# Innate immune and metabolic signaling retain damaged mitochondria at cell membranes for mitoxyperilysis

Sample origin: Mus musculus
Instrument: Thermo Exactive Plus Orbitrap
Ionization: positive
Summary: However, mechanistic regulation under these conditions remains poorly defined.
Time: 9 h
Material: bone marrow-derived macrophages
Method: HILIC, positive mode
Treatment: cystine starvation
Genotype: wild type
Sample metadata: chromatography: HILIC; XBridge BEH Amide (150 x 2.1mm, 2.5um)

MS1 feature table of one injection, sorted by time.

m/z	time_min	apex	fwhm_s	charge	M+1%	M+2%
326.377	11.15	2.8e5	24	-	-	-
423.430	11.15	2.6e5	9	-	-	-
298.346	11.15	2.3e5	14	-	-	-
290.207	11.15	2.3e5	9	-	-	-
164.139	11.15	2.2e5	21	-	-	-
466.328	11.19	2.4e6	9	1	27	-
480.344	11.19	2.3e6	9	1	27	-
144.065	11.19	1.2e6	26	-	-	-
294.266	11.19	7.6e5	12	-	-	-
155.154	11.19	5.9e5	19	-	-	-
396.158	11.19	3.7e5	16	-	-	-
314.231	11.19	3.5e5	12	-	-	-
223.107	11.19	3.3e5	9	-	-	-
311.299	11.19	3.1e5	9	-	-	-
478.292	11.19	2.8e5	12	-	-	-
201.234	11.19	2.6e5	12	-	-	-
296.263	11.19	2.5e5	9	-	-	-
468.344	11.23	1.0e6	10	-	-	-
181.108	11.23	8.9e5	23	-	-	-
161.092	11.23	5.2e5	14	-	-	-
355.131	11.23	3.9e5	12	-	-	-
467.195	11.23	3.9e5	10	-	-	-
182.081	11.23	3.0e5	21	-	-	-
430.388	11.23	2.6e5	12	-	-	-
392.184	11.23	2.5e5	16	-	-	-
168.090	11.23	2.4e5	21	-	-	-
174.058	11.23	2.3e5	26	-	-	-
568.338	11.23	2.3e5	12	-	-	-
246.169	11.23	2.2e5	68	-	-	-
198.160	11.27	8.2e5	47	-	-	-
546.353	11.27	8.2e5	9	-	-	-
210.185	11.27	5.5e5	14	-	-	-
274.273	11.27	3.9e5	12	-	-	-
452.276	11.27	2.9e5	24	-	-	-
246.159	11.27	2.7e5	29	-	-	-
323.471	11.27	2.6e5	9	-	-	-
363.288	11.31	1.8e6	12	1	23	-
454.328	11.31	1.3e6	7	-	-	-
286.200	11.31	8.6e5	14	1	17	-
460.279	11.31	7.5e5	7	-	-	-
